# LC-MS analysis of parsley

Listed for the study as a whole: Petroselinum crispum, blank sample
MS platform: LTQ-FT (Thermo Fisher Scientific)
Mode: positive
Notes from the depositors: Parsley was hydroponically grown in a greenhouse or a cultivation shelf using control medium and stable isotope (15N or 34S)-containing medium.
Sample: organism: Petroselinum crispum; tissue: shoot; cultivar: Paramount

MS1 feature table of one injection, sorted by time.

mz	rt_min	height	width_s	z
522.2753	32.43	4.5e4	26	-
502.2114	32.43	2.0e4	23	-
548.1638	32.49	8.4e4	25	-
513.1267	32.49	3.8e4	22	-
375.1282	32.49	2.9e4	30	-
313.1314	32.49	2.3e4	14	-
363.1652	32.49	1.4e4	18	-
408.1431	32.55	1.7e5	25	-
496.2381	32.55	1.0e5	25	1
477.1236	32.55	3.8e4	29	-
380.1908	32.55	2.5e4	33	-
324.1624	32.55	9.8e3	30	-
629.1680	32.61	5.1e4	29	1
474.1719	32.61	4.4e4	25	-
457.2276	32.61	4.3e4	22	-
494.1517	32.61	2.5e4	25	-
368.1544	32.61	2.5e4	32	-
476.2337	32.68	2.0e4	18	-
295.1024	32.68	1.4e4	26	-
391.1200	32.68	1.4e4	20	-
472.2341	32.68	1.2e4	20	-
392.1485	32.74	1.2e5	30	-
386.1652	32.74	7.5e4	31	1
256.1753	32.74	6.0e4	19	-
284.2065	32.74	3.7e4	19	-
239.1490	32.74	2.6e4	15	-
219.0497	32.74	1.3e4	22	-
434.1662	32.80	2.8e4	15	-
433.1700	32.87	4.9e4	34	-
471.2354	32.87	3.6e4	18	-
415.1577	32.87	2.9e4	30	-
209.1383	32.91	9.7e4	17	-
206.0446	32.91	8.6e4	31	-
466.1910	32.91	4.2e4	21	-
432.2426	32.91	2.4e4	14	-
402.2330	32.91	2.1e4	31	-
656.2169	32.91	1.8e4	11	-
611.1604	32.95	1.9e5	20	1
498.2492	32.95	8.4e4	23	-
509.2228	32.95	3.7e4	16	-
185.1170	32.95	3.3e4	20	-
746.2423	32.95	2.4e4	10	-
724.3012	32.99	1.2e5	20	1
385.1256	32.99	5.9e4	23	1
392.2276	32.99	3.8e4	23	-
525.2170	32.99	3.4e4	26	-
797.3422	32.99	2.7e4	14	-
814.3666	32.99	2.4e4	12	-
329.1585	32.99	1.8e4	23	-
545.2273	32.99	1.6e4	16	-
410.2023	32.99	1.0e4	23	-
468.2070	33.03	2.0e5	34	1
715.3117	33.03	5.1e4	20	-
354.1758	33.03	2.7e4	23	-
363.1636	33.03	1.0e4	29	-
590.2474	33.07	6.5e4	22	1
540.2280	33.07	2.1e4	16	-
392.2876	33.07	1.6e4	149	-
298.0967	33.13	1.2e5	12	-
738.2431	33.13	6.0e4	15	-
399.0695	33.13	1.5e4	17	-
520.1655	33.18	1.2e5	29	1
330.2119	33.18	8.0e4	20	-
291.0838	33.18	7.6e4	27	-
536.2910	33.18	7.6e4	20	1
344.1367	33.18	3.0e4	25	-
557.2217	33.18	2.6e4	15	-
313.1854	33.18	2.0e4	12	-
510.2159	33.18	1.3e4	35	-
253.1280	33.23	9.3e4	29	1
354.1185	33.23	7.5e4	22	-
712.3577	33.23	4.6e4	19	-
353.1320	33.23	3.3e4	22	-
275.1100	33.23	2.9e4	27	-
486.1607	33.23	2.9e4	15	-
570.2395	33.31	3.4e4	25	-
368.1914	33.31	3.1e4	28	-
330.1749	33.31	1.8e4	22	-
340.0937	33.31	1.7e4	31	-
471.2070	33.37	8.0e4	22	1
527.2323	33.37	2.9e4	41	-
572.2341	33.37	1.6e4	23	-
405.1374	33.37	1.3e4	31	-
378.1752	33.44	7.0e4	25	-
281.1590	33.44	4.7e4	17	-
321.0814	33.44	4.3e4	31	-
463.1205	33.44	2.5e4	16	-
470.2249	33.44	1.7e4	43	-
339.0917	33.50	1.5e5	31	-
307.1683	33.50	1.1e5	17	1
866.3477	33.50	7.9e4	20	1
361.1490	33.50	6.0e4	38	-
484.2021	33.50	3.0e4	25	-
406.2058	33.50	2.5e4	17	-
522.2150	33.50	2.4e4	20	-
790.3740	33.50	1.8e4	24	-
422.2394	33.50	1.4e4	40	-
498.2472	33.55	1.3e5	12	1
297.1806	33.55	5.5e4	19	-
440.2123	33.55	2.3e4	44	-
